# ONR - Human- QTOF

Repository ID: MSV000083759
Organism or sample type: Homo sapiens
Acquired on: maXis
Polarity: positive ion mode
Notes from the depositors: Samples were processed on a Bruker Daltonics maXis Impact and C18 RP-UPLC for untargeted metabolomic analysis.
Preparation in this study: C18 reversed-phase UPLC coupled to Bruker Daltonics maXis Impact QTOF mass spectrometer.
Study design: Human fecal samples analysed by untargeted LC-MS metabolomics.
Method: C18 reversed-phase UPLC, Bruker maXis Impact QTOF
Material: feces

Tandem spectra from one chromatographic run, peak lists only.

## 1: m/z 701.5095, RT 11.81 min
BEGIN PEAKS
701.508 <999>
419.253 <299>
193.082 <59>
420.256 <54>
197.078 <52>
698.568 <51>
209.079 <48>
327.228 <45>
699.720 <42>
699.398 <41>
699.456 <40>
699.513 <39>
699.662 <34>
137.057 <33>
698.652 <32>
648.107 <31>
158.963 <28>
END PEAKS

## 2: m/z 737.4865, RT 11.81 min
BEGIN PEAKS
701.509 <999>
702.509 <432>
679.530 <246>
80.946 <184>
703.521 <141>
676.491 <120>
737.491 <120>
419.256 <99>
680.529 <88>
675.510 <76>
735.473 <61>
255.118 <59>
735.536 <54>
653.505 <46>
420.263 <44>
681.534 <41>
397.272 <36>
181.081 <36>
735.398 <34>
177.087 <33>
137.060 <31>
237.108 <31>
734.527 <31>
668.455 <30>
END PEAKS

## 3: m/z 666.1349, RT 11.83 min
BEGIN PEAKS
663.466 <999>
662.541 <873>
621.420 <705>
311.296 <675>
505.341 <639>
447.296 <604>
409.268 <590>
117.090 <577>
438.289 <557>
467.306 <543>
389.249 <540>
496.332 <508>
291.222 <486>
663.558 <458>
175.131 <445>
351.223 <428>
295.149 <395>
496.837 <370>
195.097 <362>
506.332 <351>
181.079 <349>
END PEAKS

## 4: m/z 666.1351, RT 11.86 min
BEGIN PEAKS
662.549 <999>
505.329 <977>
663.536 <959>
495.266 <854>
467.307 <796>
664.512 <686>
551.326 <665>
663.464 <647>
467.821 <603>
447.289 <588>
311.290 <585>
563.378 <545>
664.476 <541>
496.324 <454>
371.235 <447>
663.069 <443>
380.244 <436>
END PEAKS

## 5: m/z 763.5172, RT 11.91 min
BEGIN PEAKS
101.070 <999>
701.509 <165>
702.508 <123>
102.074 <79>
679.541 <61>
693.573 <56>
667.456 <54>
123.043 <48>
761.493 <44>
761.567 <42>
761.265 <39>
759.846 <37>
END PEAKS

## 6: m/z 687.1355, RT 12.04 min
BEGIN PEAKS
687.135 <999>
685.435 <452>
END PEAKS

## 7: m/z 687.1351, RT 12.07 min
BEGIN PEAKS
687.134 <999>
685.437 <290>
616.511 <11>
559.516 <10>
END PEAKS

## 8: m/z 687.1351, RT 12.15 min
BEGIN PEAKS
687.135 <999>
685.437 <109>
END PEAKS

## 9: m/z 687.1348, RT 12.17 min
BEGIN PEAKS
687.135 <999>
685.435 <89>
END PEAKS

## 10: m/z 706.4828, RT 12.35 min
BEGIN PEAKS
706.482 <999>
687.136 <95>
686.802 <79>
687.467 <35>
703.559 <21>
687.801 <17>
704.571 <16>
123.039 <16>
703.508 <15>
409.273 <14>
688.134 <13>
81.031 <12>
421.310 <12>
702.976 <11>
267.118 <10>
496.821 <10>
438.290 <10>
158.962 <10>
421.220 <10>
209.071 <9>
672.674 <9>
217.111 <9>
END PEAKS

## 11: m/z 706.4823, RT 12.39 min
BEGIN PEAKS
706.483 <999>
687.136 <26>
686.801 <19>
703.574 <19>
704.569 <13>
704.480 <10>
687.799 <10>
541.414 <9>
687.466 <9>
438.786 <7>
505.333 <7>
181.080 <7>
409.186 <6>
639.534 <6>
197.077 <6>
90.977 <6>
175.035 <5>
END PEAKS

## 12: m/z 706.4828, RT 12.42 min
BEGIN PEAKS
706.482 <999>
686.802 <12>
687.135 <11>
467.307 <10>
704.574 <7>
703.542 <6>
117.088 <6>
371.235 <6>
END PEAKS

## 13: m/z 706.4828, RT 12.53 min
BEGIN PEAKS
706.483 <999>
703.527 <17>
704.527 <10>
419.253 <7>
467.306 <6>
END PEAKS

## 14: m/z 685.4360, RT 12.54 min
BEGIN PEAKS
685.437 <999>
682.569 <253>
123.039 <78>
683.571 <75>
221.113 <55>
683.479 <55>
255.125 <50>
158.961 <48>
681.562 <48>
341.155 <43>
325.154 <42>
682.484 <36>
226.951 <33>
END PEAKS

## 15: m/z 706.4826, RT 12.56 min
BEGIN PEAKS
706.482 <999>
703.534 <23>
704.527 <18>
419.251 <14>
380.249 <5>
END PEAKS

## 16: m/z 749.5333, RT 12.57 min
BEGIN PEAKS
703.524 <999>
704.527 <458>
419.250 <140>
705.532 <117>
706.146 <58>
746.753 <56>
706.485 <54>
706.524 <50>
683.503 <37>
END PEAKS

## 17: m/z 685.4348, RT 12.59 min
BEGIN PEAKS
685.436 <999>
682.564 <192>
683.625 <91>
683.432 <82>
683.585 <81>
123.039 <70>
181.082 <64>
158.961 <56>
197.076 <45>
179.064 <45>
193.083 <43>
683.503 <40>
163.073 <36>
309.125 <36>
421.236 <36>
209.076 <34>
END PEAKS

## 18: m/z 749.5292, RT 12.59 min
BEGIN PEAKS
703.526 <999>
704.528 <496>
419.251 <163>
705.534 <107>
706.143 <94>
706.483 <72>
420.257 <70>
683.503 <55>
706.819 <51>
747.742 <49>
746.754 <37>
684.503 <37>
747.000 <35>
747.500 <34>
END PEAKS

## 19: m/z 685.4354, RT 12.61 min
BEGIN PEAKS
685.435 <999>
682.563 <122>
683.573 <88>
683.633 <76>
683.421 <63>
123.040 <55>
253.105 <50>
311.150 <44>
397.181 <44>
439.226 <36>
END PEAKS

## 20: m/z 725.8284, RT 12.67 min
BEGIN PEAKS
725.830 <999>
706.147 <532>
685.438 <426>
706.484 <407>
706.817 <281>
686.443 <270>
707.151 <119>
123.040 <46>
237.111 <33>
172.980 <33>
707.830 <30>
658.603 <29>
403.183 <29>
687.437 <28>
226.946 <26>
463.203 <26>
235.129 <25>
551.325 <25>
365.189 <25>
END PEAKS

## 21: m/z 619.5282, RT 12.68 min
BEGIN PEAKS
619.529 <999>
540.004 <192>
617.504 <98>
616.582 <96>
477.990 <90>
617.424 <71>
226.950 <65>
137.053 <63>
158.964 <62>
415.968 <61>
123.040 <61>
617.299 <55>
323.144 <54>
209.075 <53>
413.985 <45>
393.979 <42>
179.067 <41>
455.982 <39>
END PEAKS

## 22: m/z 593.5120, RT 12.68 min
BEGIN PEAKS
593.511 <999>
123.042 <73>
310.306 <61>
197.075 <61>
591.378 <57>
590.435 <56>
223.093 <52>
137.060 <40>
235.129 <37>
205.040 <36>
325.161 <36>
211.098 <35>
323.141 <34>
END PEAKS

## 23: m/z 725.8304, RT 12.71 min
BEGIN PEAKS
725.831 <999>
685.437 <344>
706.146 <284>
706.485 <206>
686.440 <174>
706.818 <90>
707.152 <48>
687.446 <37>
329.158 <28>
722.475 <24>
231.060 <21>
123.041 <19>
184.888 <19>
197.078 <18>
403.193 <17>
351.175 <16>
216.916 <16>
438.287 <16>
311.148 <15>
END PEAKS

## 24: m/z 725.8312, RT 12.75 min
BEGIN PEAKS
725.831 <999>
685.437 <127>
706.151 <67>
706.480 <60>
686.439 <53>
706.816 <43>
226.953 <18>
295.154 <14>
325.162 <13>
687.448 <11>
90.977 <10>
197.080 <10>
707.158 <10>
237.107 <9>
137.057 <8>
243.939 <8>
123.040 <8>
183.063 <8>
467.307 <7>
723.607 <7>
END PEAKS

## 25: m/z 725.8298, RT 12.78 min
BEGIN PEAKS
725.831 <999>
685.436 <101>
686.440 <48>
706.485 <35>
706.139 <32>
687.448 <16>
467.308 <13>
409.264 <12>
137.057 <11>
707.153 <10>
351.222 <9>
706.815 <9>
158.963 <8>
722.477 <8>
723.379 <8>
723.595 <8>
707.480 <8>
723.539 <8>
253.142 <8>
251.122 <7>
722.124 <7>
509.239 <7>
707.814 <7>
295.155 <7>
181.081 <6>
367.167 <6>
291.166 <6>
438.284 <6>
END PEAKS

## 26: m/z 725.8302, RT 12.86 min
BEGIN PEAKS
725.831 <999>
685.436 <62>
686.437 <21>
525.352 <7>
380.248 <6>
438.295 <6>
706.487 <6>
706.144 <5>
END PEAKS

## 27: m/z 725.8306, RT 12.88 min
BEGIN PEAKS
725.830 <999>
685.432 <37>
686.439 <20>
409.266 <8>
117.089 <6>
380.250 <6>
687.441 <6>
END PEAKS

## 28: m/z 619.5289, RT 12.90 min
BEGIN PEAKS
619.528 <999>
540.004 <274>
477.989 <130>
617.419 <106>
617.516 <104>
558.014 <97>
267.117 <94>
616.586 <91>
475.999 <90>
107.968 <73>
226.948 <70>
123.042 <66>
457.984 <65>
90.976 <64>
237.107 <61>
142.939 <57>
393.967 <57>
191.023 <54>
333.996 <54>
END PEAKS

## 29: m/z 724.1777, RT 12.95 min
BEGIN PEAKS
685.433 <999>
686.434 <388>
496.327 <174>
226.947 <134>
687.444 <132>
721.493 <112>
721.604 <110>
389.245 <108>
438.792 <107>
525.346 <95>
467.309 <93>
380.245 <87>
438.285 <87>
447.289 <81>
243.941 <79>
157.105 <76>
614.904 <75>
233.185 <74>
331.226 <74>
721.151 <72>
251.088 <71>
END PEAKS

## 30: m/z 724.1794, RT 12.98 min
BEGIN PEAKS
685.432 <999>
686.438 <412>
226.951 <261>
409.264 <215>
447.286 <178>
525.351 <176>
216.925 <158>
721.468 <152>
123.040 <149>
525.841 <144>
295.153 <138>
720.772 <129>
389.240 <127>
467.302 <124>
496.328 <123>
722.310 <121>
720.581 <114>
722.447 <107>
115.074 <105>
679.453 <99>
END PEAKS

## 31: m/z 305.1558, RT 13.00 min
BEGIN PEAKS
305.156 <999>
303.139 <147>
167.993 <54>
303.174 <47>
80.948 <40>
END PEAKS

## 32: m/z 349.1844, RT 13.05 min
BEGIN PEAKS
349.184 <999>
347.172 <223>
293.138 <72>
235.089 <60>
123.037 <56>
347.211 <52>
132.988 <49>
247.130 <45>
159.038 <44>
291.154 <44>
END PEAKS

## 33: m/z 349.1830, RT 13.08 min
BEGIN PEAKS
349.183 <999>
347.168 <210>
347.131 <69>
175.033 <65>
291.118 <63>
293.142 <62>
123.043 <49>
80.947 <45>
END PEAKS
